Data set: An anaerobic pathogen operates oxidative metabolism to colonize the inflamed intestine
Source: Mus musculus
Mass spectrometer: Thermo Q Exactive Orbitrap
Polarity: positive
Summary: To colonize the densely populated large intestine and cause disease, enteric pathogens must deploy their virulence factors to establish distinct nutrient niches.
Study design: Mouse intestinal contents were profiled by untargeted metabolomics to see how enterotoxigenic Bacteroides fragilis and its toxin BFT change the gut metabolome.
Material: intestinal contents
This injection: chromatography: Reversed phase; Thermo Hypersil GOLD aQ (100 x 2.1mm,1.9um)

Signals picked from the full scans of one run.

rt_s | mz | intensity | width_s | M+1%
1104 | 80.0498 | 1.5e6 | 5 | -
1104 | 111.0202 | 1.2e6 | 18 | -
1104 | 83.0609 | 1.9e6 | 3 | -
1104 | 118.0862 | 1.8e6 | 3 | -
1104 | 74.0964 | 3.8e6 | 3 | -
1104 | 522.3556 | 7.9e5 | 4 | -
1105 | 83.0609 | 1.8e6 | 1 | -
1105 | 84.0813 | 5.7e6 | 1 | -
1105 | 80.0498 | 1.5e6 | 2 | -
1106 | 84.0812 | 6.3e6 | 1 | 6
1106 | 84.0813 | 5.7e6 | 2 | 6
1106 | 74.0964 | 3.7e6 | 2 | -
1107 | 118.0862 | 1.8e6 | 3 | -
1107 | 83.0609 | 1.8e6 | 1 | -
1107 | 84.0812 | 6.2e6 | 2 | -
1108 | 87.0809 | 8.5e5 | 38 | -
1108 | 84.0813 | 5.6e6 | 1 | -
1109 | 84.0812 | 6.4e6 | 2 | 5
1109 | 83.0609 | 2.0e6 | 2 | -
1109 | 74.0964 | 3.9e6 | 2 | -
1109 | 74.0964 | 3.7e6 | 2 | -
1110 | 84.0813 | 5.5e6 | 1 | -
1111 | 83.0609 | 1.9e6 | 2 | -
1111 | 111.0202 | 1.2e6 | 3 | -
1111 | 162.0762 | 8.1e5 | 24 | -
1112 | 118.0862 | 1.9e6 | 3 | -
1112 | 84.0812 | 6.1e6 | 2 | -
1113 | 74.0964 | 4.0e6 | 4 | -
1113 | 118.0862 | 1.9e6 | 4 | -
1114 | 297.2425 | 1.2e6 | 5 | 19
1114 | 342.3002 | 8.3e5 | 3 | 20
1114 | 84.0812 | 6.1e6 | 2 | -
1114 | 74.0964 | 4.1e6 | 3 | -
1114 | 83.0609 | 2.0e6 | 4 | -
1115 | 74.0964 | 3.6e6 | 1 | -
1116 | 84.0812 | 6.3e6 | 2 | -
1116 | 118.0862 | 1.8e6 | 2 | -
1116 | 92.0372 | 1.1e6 | 12 | -
1117 | 111.0201 | 1.3e6 | 5 | -
1117 | 90.5262 | 7.7e5 | 12 | -
1117 | 84.0812 | 6.2e6 | 2 | -
1118 | 84.0812 | 5.2e6 | 1 | -
1119 | 84.0812 | 6.1e6 | 2 | -
1119 | 118.0861 | 1.9e6 | 2 | -
1119 | 84.0813 | 5.7e6 | 1 | -
1119 | 74.0964 | 4.2e6 | 1 | -
1120 | 84.0812 | 6.1e6 | 2 | -
1120 | 118.0862 | 1.9e6 | 4 | -
1120 | 83.0609 | 1.9e6 | 3 | -
1120 | 80.0498 | 1.6e6 | 12 | -
1120 | 162.0761 | 8.1e5 | 2 | -
1122 | 84.0812 | 6.2e6 | 3 | 6
1122 | 74.0964 | 4.3e6 | 1 | -
1123 | 83.0609 | 1.9e6 | 3 | -
1124 | 74.0964 | 4.4e6 | 2 | -
1124 | 84.0813 | 5.5e6 | 1 | -
1124 | 111.0202 | 1.2e6 | 7 | -
1124 | 90.5262 | 7.7e5 | 3 | -
1125 | 118.0862 | 1.8e6 | 2 | -
1125 | 83.0609 | 1.8e6 | 2 | -
1125 | 74.0964 | 4.4e6 | 3 | -
1125 | 90.5262 | 8.1e5 | 1 | -
1126 | 83.0609 | 2.1e6 | 2 | -
1127 | 90.5262 | 7.7e5 | 1 | -
1127 | 84.0812 | 6.0e6 | 2 | 6
1127 | 74.0964 | 4.6e6 | 1 | -
1127 | 515.3192 | 2.5e6 | 3 | 25
1127 | 510.3638 | 5.2e6 | 3 | 28
1127 | 331.2842 | 1.1e6 | 3 | 20
1127 | 84.0812 | 6.1e6 | 6 | -
1127 | 74.0964 | 4.5e6 | 4 | -
1128 | 118.0862 | 2.1e6 | 3 | -
1128 | 90.5262 | 8.1e5 | 3 | -
1129 | 80.0498 | 1.5e6 | 8 | -
1130 | 74.0964 | 4.4e6 | 1 | -
1130 | 118.0862 | 2.0e6 | 1 | -
1130 | 83.0609 | 1.8e6 | 2 | -
1131 | 74.0964 | 4.3e6 | 1 | -
1132 | 74.0964 | 4.5e6 | 2 | -
1132 | 118.0862 | 1.9e6 | 2 | -
1133 | 118.0862 | 1.9e6 | 1 | -
1133 | 111.0201 | 1.4e6 | 3 | -
1134 | 74.0964 | 4.5e6 | 2 | -
1134 | 118.0861 | 1.9e6 | 2 | -
1134 | 83.0609 | 1.9e6 | 2 | -
1134 | 111.0201 | 1.3e6 | 1 | -
1135 | 84.0812 | 5.7e6 | 2 | -
1135 | 74.0964 | 4.5e6 | 1 | -
1135 | 80.0498 | 1.5e6 | 3 | -
1135 | 74.0964 | 4.4e6 | 1 | -
1137 | 74.0964 | 4.7e6 | 3 | -
1137 | 83.0609 | 1.8e6 | 2 | -
1137 | 111.0201 | 1.3e6 | 2 | -
1138 | 80.0498 | 1.5e6 | 1 | -
1138 | 74.0964 | 4.5e6 | 1 | -
1139 | 118.0861 | 1.9e6 | 4 | -
1139 | 111.0201 | 1.4e6 | 3 | -
1139 | 84.0812 | 6.3e6 | 2 | -
1140 | 84.0812 | 5.3e6 | 1 | -
1140 | 74.0964 | 5.0e6 | 3 | 5
1142 | 84.0813 | 5.8e6 | 1 | 7
1142 | 83.0609 | 2.0e6 | 2 | -
1142 | 111.0201 | 1.3e6 | 2 | -
1142 | 74.0964 | 4.8e6 | 2 | -
1143 | 84.0812 | 5.6e6 | 1 | -
1143 | 83.0609 | 2.0e6 | 2 | -
1143 | 259.2057 | 8.6e5 | 3 | 18
1143 | 84.0812 | 5.9e6 | 1 | -
1144 | 84.0812 | 6.1e6 | 1 | 6
1144 | 74.0964 | 4.7e6 | 3 | -
1144 | 80.0498 | 1.5e6 | 7 | -
1145 | 118.0862 | 1.8e6 | 3 | -
1145 | 74.0964 | 4.4e6 | 1 | -
1146 | 83.0609 | 1.9e6 | 1 | -
1146 | 80.0498 | 1.4e6 | 1 | -
1146 | 74.0964 | 4.2e6 | 2 | -
1147 | 118.0862 | 1.8e6 | 1 | -
1147 | 111.0201 | 1.5e6 | 3 | -
1147 | 90.5262 | 8.5e5 | 22 | -
1148 | 80.0498 | 1.5e6 | 8 | -
1148 | 84.0812 | 6.2e6 | 4 | -
1148 | 83.0609 | 2.1e6 | 3 | 1
1148 | 118.0862 | 2.0e6 | 2 | -
1149 | 84.0813 | 5.6e6 | 1 | -
1149 | 74.0964 | 4.2e6 | 2 | -
1149 | 118.0862 | 1.9e6 | 2 | -
1150 | 84.0812 | 5.6e6 | 1 | -
1150 | 84.0813 | 5.2e6 | 1 | -
1150 | 74.0964 | 4.0e6 | 1 | -
1151 | 83.0609 | 1.7e6 | 2 | -
1151 | 74.0964 | 4.1e6 | 7 | -
1153 | 118.0862 | 1.9e6 | 1 | -
1153 | 84.0812 | 5.6e6 | 2 | -
1153 | 428.1986 | 1.4e6 | 4 | 27
1153 | 111.0202 | 1.3e6 | 5 | -
1153 | 162.0761 | 8.3e5 | 39 | -
1154 | 118.0862 | 2.0e6 | 4 | -
1154 | 83.0609 | 1.8e6 | 3 | -
1155 | 90.5262 | 8.0e5 | 2 | -
1156 | 84.0812 | 5.6e6 | 2 | -
1156 | 118.0861 | 1.9e6 | 1 | -
1156 | 80.0498 | 1.6e6 | 5 | -
1156 | 111.0201 | 1.5e6 | 3 | -
1156 | 482.3241 | 6.9e6 | 4 | 27
1156 | 84.0812 | 6.0e6 | 2 | 6
1156 | 83.0608 | 2.0e6 | 2 | -
1156 | 92.0372 | 1.1e6 | 43 | -
1156 | 504.3059 | 7.6e5 | 4 | 26
1157 | 118.0861 | 1.9e6 | 1 | -
1158 | 84.0813 | 5.6e6 | 1 | -
1158 | 83.0609 | 1.9e6 | 2 | -
1158 | 90.5262 | 8.3e5 | 7 | -
1159 | 74.0964 | 3.7e6 | 5 | -
1159 | 84.0812 | 5.8e6 | 3 | 6
1160 | 84.0813 | 5.8e6 | 1 | 6
1160 | 83.0609 | 2.0e6 | 2 | -
1160 | 80.0498 | 1.5e6 | 3 | -
1161 | 118.0862 | 2.0e6 | 4 | -
1161 | 162.0762 | 7.8e5 | 7 | -
1162 | 80.0498 | 1.5e6 | 1 | -
1162 | 83.0609 | 1.8e6 | 3 | -
1162 | 84.0812 | 5.7e6 | 2 | -
1162 | 83.0609 | 1.7e6 | 1 | -
1163 | 84.0812 | 5.5e6 | 2 | -
1163 | 90.5262 | 7.6e5 | 1 | -
1163 | 74.0964 | 3.4e6 | 1 | -
1163 | 80.0498 | 1.5e6 | 3 | -
1163 | 84.0812 | 5.6e6 | 1 | -
1164 | 74.0964 | 3.3e6 | 1 | -
1165 | 84.0812 | 5.5e6 | 2 | -
1165 | 111.0202 | 1.4e6 | 2 | -
1165 | 92.0372 | 1.1e6 | 19 | 7
1165 | 90.5262 | 8.0e5 | 8 | -
1165 | 118.0862 | 1.7e6 | 1 | -
1166 | 87.0808 | 7.5e5 | 2 | -
1166 | 84.0812 | 5.9e6 | 1 | -
1166 | 228.2323 | 2.1e6 | 3 | 15
1166 | 83.0609 | 2.1e6 | 3 | -
1166 | 111.0202 | 1.5e6 | 2 | -
1167 | 102.0340 | 7.4e5 | 23 | -
1167 | 80.0498 | 1.5e6 | 4 | -
1168 | 118.0862 | 1.7e6 | 2 | -
1169 | 84.0812 | 5.9e6 | 3 | 6
1169 | 118.0862 | 1.9e6 | 1 | -
1169 | 162.0761 | 7.5e5 | 2 | -
1169 | 80.0498 | 1.5e6 | 4 | -
1170 | 84.0812 | 5.4e6 | 2 | -
1170 | 74.0964 | 3.3e6 | 4 | -
1170 | 118.0862 | 1.9e6 | 2 | -
1172 | 90.5262 | 7.7e5 | 4 | -
1172 | 118.0862 | 1.8e6 | 2 | -
1172 | 84.0813 | 4.9e6 | 2 | -
1172 | 74.0964 | 3.3e6 | 6 | -
1172 | 367.1328 | 1.0e6 | 4 | 26
1173 | 84.0812 | 5.8e6 | 2 | -
1175 | 80.0498 | 1.5e6 | 4 | -
1176 | 84.0812 | 5.8e6 | 3 | -
1176 | 83.0609 | 1.9e6 | 5 | -
1177 | 524.3713 | 2.1e6 | 7 | 27
1178 | 80.0498 | 1.5e6 | 3 | -
1178 | 74.0964 | 3.1e6 | 2 | -
1179 | 84.0812 | 6.0e6 | 4 | -
1179 | 118.0862 | 2.0e6 | 6 | -
1179 | 80.0498 | 1.6e6 | 3 | -
1179 | 111.0202 | 1.5e6 | 8 | -
1179 | 118.0861 | 1.8e6 | 1 | -
1180 | 74.0964 | 3.0e6 | 4 | -
1181 | 162.0762 | 8.2e5 | 9 | -
1182 | 84.0812 | 5.9e6 | 3 | -
1183 | 84.0812 | 5.7e6 | 2 | 5
1183 | 74.0964 | 2.8e6 | 3 | -
1184 | 111.0202 | 1.4e6 | 1 | -
1184 | 84.0813 | 5.1e6 | 1 | -
1185 | 84.0812 | 5.8e6 | 2 | -
1185 | 83.0609 | 1.9e6 | 3 | -
1186 | 80.0498 | 1.5e6 | 2 | -
1186 | 90.5262 | 7.9e5 | 4 | -
1186 | 118.0862 | 1.8e6 | 3 | -
1187 | 90.5262 | 8.4e5 | 13 | -
1187 | 84.0812 | 6.2e6 | 2 | -
1187 | 111.0202 | 1.5e6 | 2 | -
1187 | 87.0809 | 8.0e5 | 23 | -
1188 | 84.0813 | 5.2e6 | 1 | -
1188 | 74.0964 | 2.7e6 | 2 | 5
1188 | 84.0812 | 5.6e6 | 2 | -
1188 | 80.0498 | 1.6e6 | 1 | -
1189 | 74.0964 | 2.9e6 | 2 | -
1189 | 118.0862 | 1.9e6 | 2 | -
1189 | 162.0761 | 8.2e5 | 2 | -
1190 | 83.0609 | 1.9e6 | 2 | -
1191 | 118.0862 | 1.9e6 | 2 | -
1191 | 74.0964 | 2.6e6 | 2 | 5
1192 | 118.0862 | 1.9e6 | 4 | -
1194 | 74.0964 | 2.5e6 | 2 | -
1194 | 84.0812 | 5.9e6 | 4 | -
1194 | 83.0609 | 1.9e6 | 5 | -
1195 | 80.0498 | 1.6e6 | 2 | -
1195 | 87.0808 | 8.0e5 | 8 | -
1195 | 84.0812 | 5.6e6 | 2 | 7
1196 | 83.0608 | 2.0e6 | 4 | -
1196 | 84.0812 | 5.8e6 | 3 | 7
1196 | 80.0498 | 1.6e6 | 3 | -
1196 | 111.0201 | 1.5e6 | 3 | -
1197 | 92.0372 | 1.1e6 | 9 | -
1198 | 84.0812 | 5.8e6 | 1 | -
1198 | 118.0861 | 1.9e6 | 2 | -
1199 | 84.0812 | 5.6e6 | 1 | -
1199 | 74.0964 | 2.5e6 | 3 | -
1200 | 80.0498 | 1.5e6 | 2 | -
1200 | 111.0201 | 1.5e6 | 3 | -
1200 | 74.0964 | 2.5e6 | 2 | -
1200 | 118.0862 | 2.0e6 | 3 | -
1200 | 83.0609 | 1.9e6 | 8 | -
1201 | 83.0609 | 1.5e6 | 2 | -
1201 | 84.0812 | 5.8e6 | 2 | -
1202 | 118.0862 | 1.7e6 | 2 | -
1202 | 80.0498 | 1.6e6 | 2 | -
1202 | 84.0812 | 5.8e6 | 2 | -
1203 | 118.0862 | 1.8e6 | 2 | -
1204 | 84.0813 | 5.6e6 | 1 | -
1204 | 507.1405 | 8.1e5 | 4 | 33
1205 | 118.0862 | 1.7e6 | 2 | -
1205 | 80.0498 | 1.6e6 | 4 | -
1205 | 84.0812 | 5.8e6 | 2 | 6
1206 | 90.5262 | 8.5e5 | 8 | -
1206 | 84.0812 | 6.0e6 | 1 | 6
1206 | 74.0964 | 2.4e6 | 5 | -
1206 | 111.0202 | 1.7e6 | 5 | -
1206 | 162.0762 | 8.3e5 | 6 | -
1206 | 102.0340 | 7.4e5 | 14 | -
1207 | 84.0812 | 5.9e6 | 3 | 6
1207 | 80.0498 | 1.6e6 | 3 | -
1208 | 83.0609 | 2.0e6 | 3 | -
1208 | 526.3142 | 2.6e6 | 6 | -
1208 | 92.0372 | 1.1e6 | 11 | -
1208 | 90.5262 | 8.4e5 | 5 | -
1209 | 118.0862 | 1.9e6 | 4 | -
1209 | 83.0609 | 1.7e6 | 2 | -
1209 | 80.0498 | 1.6e6 | 1 | -
1210 | 74.0964 | 2.3e6 | 3 | -
1210 | 83.0609 | 2.0e6 | 2 | -
1210 | 111.0202 | 1.5e6 | 4 | -
1211 | 74.0964 | 2.1e6 | 1 | -
1211 | 84.0812 | 6.1e6 | 2 | -
1211 | 83.0609 | 1.8e6 | 1 | -
1211 | 118.0862 | 1.9e6 | 8 | -
1212 | 84.0812 | 5.5e6 | 1 | -
1212 | 80.0498 | 1.6e6 | 5 | -
1213 | 162.0761 | 8.7e5 | 37 | -
1213 | 84.0812 | 5.5e6 | 1 | -
1213 | 90.5262 | 7.7e5 | 1 | -
1215 | 90.5262 | 8.4e5 | 2 | -
1215 | 83.0609 | 1.9e6 | 3 | -
1215 | 111.0202 | 1.7e6 | 5 | -
1215 | 102.0340 | 7.7e5 | 20 | -
1215 | 84.0812 | 6.0e6 | 3 | 6
1216 | 92.0372 | 1.0e6 | 18 | -
1216 | 83.0609 | 1.8e6 | 2 | -
1217 | 80.0498 | 1.6e6 | 2 | -
1218 | 84.0812 | 5.4e6 | 2 | -
1219 | 80.0498 | 1.5e6 | 2 | -
1220 | 84.0812 | 5.2e6 | 2 | -
1220 | 118.0862 | 1.8e6 | 3 | -
1220 | 83.0609 | 1.7e6 | 3 | -
1221 | 84.0812 | 5.1e6 | 1 | -
1222 | 80.0498 | 1.5e6 | 4 | -
1222 | 90.5262 | 8.3e5 | 8 | -
1223 | 83.0609 | 1.7e6 | 3 | -
1223 | 84.0813 | 5.7e6 | 4 | 6
1223 | 111.0202 | 1.5e6 | 3 | -
1224 | 83.0609 | 1.9e6 | 2 | -
1225 | 84.0813 | 5.2e6 | 1 | 7
1225 | 74.0964 | 2.1e6 | 1 | -
1226 | 83.0609 | 1.7e6 | 2 | -
1226 | 111.0201 | 1.5e6 | 1 | 1
1227 | 87.0808 | 8.0e5 | 51 | -
1227 | 84.0812 | 5.8e6 | 1 | -
1227 | 111.0202 | 1.6e6 | 2 | -
1228 | 118.0862 | 1.8e6 | 7 | -
1228 | 83.0609 | 1.8e6 | 1 | -
1229 | 118.0861 | 1.5e6 | 2 | -
1230 | 83.0609 | 1.8e6 | 3 | -
1230 | 80.0498 | 1.6e6 | 7 | -
1230 | 74.0964 | 2.0e6 | 3 | -
1230 | 111.0201 | 1.5e6 | 3 | -
1231 | 84.0812 | 5.5e6 | 2 | -
1232 | 118.0862 | 1.8e6 | 3 | -
1232 | 74.0964 | 1.9e6 | 1 | -
1233 | 83.0609 | 1.9e6 | 2 | -
1233 | 84.0813 | 5.5e6 | 2 | -
1233 | 80.0498 | 1.5e6 | 3 | -
1234 | 83.0609 | 1.5e6 | 2 | -
1235 | 84.0812 | 5.6e6 | 4 | -
1236 | 84.0812 | 5.5e6 | 1 | -
1236 | 83.0609 | 1.8e6 | 3 | -
1236 | 118.0861 | 1.7e6 | 6 | -
1236 | 80.0498 | 1.6e6 | 4 | -
1236 | 111.0201 | 1.6e6 | 2 | -
1236 | 102.0339 | 7.5e5 | 11 | -
1236 | 84.0812 | 5.7e6 | 2 | -
1237 | 111.0201 | 1.6e6 | 1 | -
1237 | 83.0609 | 1.7e6 | 1 | -
1238 | 84.0812 | 5.9e6 | 3 | 6
1238 | 74.0964 | 1.8e6 | 1 | -
1239 | 84.0813 | 5.1e6 | 1 | -
1240 | 74.0964 | 1.9e6 | 7 | -
1240 | 80.0498 | 1.6e6 | 6 | -
1240 | 118.0861 | 1.7e6 | 1 | -
1241 | 84.0812 | 5.6e6 | 2 | -
1241 | 83.0609 | 1.5e6 | 2 | -
1243 | 83.0608 | 1.7e6 | 4 | -
1245 | 84.0812 | 5.9e6 | 1 | -
1245 | 80.0498 | 1.6e6 | 1 | -
1246 | 111.0201 | 1.7e6 | 5 | -
1246 | 92.0372 | 1.1e6 | 21 | -
1246 | 102.0339 | 7.8e5 | 5 | -
1246 | 84.0813 | 6.0e6 | 1 | -
1246 | 83.0609 | 1.7e6 | 2 | -
1247 | 80.0498 | 1.6e6 | 2 | -
1248 | 80.0497 | 1.5e6 | 1 | -
1248 | 118.0861 | 1.8e6 | 3 | -
1248 | 84.0812 | 5.5e6 | 2 | -
1249 | 80.0498 | 1.5e6 | 4 | -
1249 | 162.0761 | 8.6e5 | 2 | -
1249 | 84.0812 | 5.4e6 | 1 | -
1249 | 102.0339 | 7.4e5 | 2 | -
1251 | 84.0812 | 5.9e6 | 2 | -
1251 | 83.0609 | 1.6e6 | 2 | -
1253 | 111.0201 | 1.7e6 | 3 | -
1253 | 84.0812 | 6.0e6 | 3 | -
1253 | 74.0964 | 1.8e6 | 5 | -
1253 | 80.0498 | 1.6e6 | 1 | -
1253 | 102.0340 | 7.6e5 | 15 | -
1253 | 83.0609 | 1.9e6 | 1 | -
1254 | 80.0498 | 1.6e6 | 7 | -
1255 | 111.0202 | 1.7e6 | 1 | -
1255 | 92.0372 | 1.1e6 | 44 | -
1255 | 84.0812 | 5.7e6 | 1 | 7
1256 | 84.0813 | 5.9e6 | 1 | 6
1256 | 83.0609 | 1.9e6 | 4 | 1
1256 | 111.0202 | 1.6e6 | 6 | -
1256 | 90.5262 | 9.0e5 | 34 | -
1256 | 546.4882 | 7.8e5 | 8 | 40
1258 | 84.0812 | 5.6e6 | 3 | 0
1258 | 90.5262 | 7.8e5 | 6 | -
1259 | 84.0812 | 5.5e6 | 1 | -
1259 | 118.0862 | 1.8e6 | 1 | -
1259 | 80.0498 | 1.6e6 | 3 | -
1260 | 118.0862 | 2.0e6 | 1 | -
1260 | 162.0762 | 9.5e5 | 16 | -
1260 | 74.0964 | 1.7e6 | 5 | -
1261 | 84.0812 | 5.6e6 | 3 | -
1261 | 74.0964 | 1.7e6 | 2 | -
1261 | 83.0609 | 1.6e6 | 2 | -
1262 | 83.0609 | 1.6e6 | 1 | -
1262 | 80.0498 | 1.6e6 | 4 | -
1263 | 83.0609 | 1.8e6 | 3 | -
1263 | 111.0202 | 1.6e6 | 4 | -
1264 | 84.0812 | 5.6e6 | 2 | -
1266 | 111.0202 | 1.5e6 | 6 | -
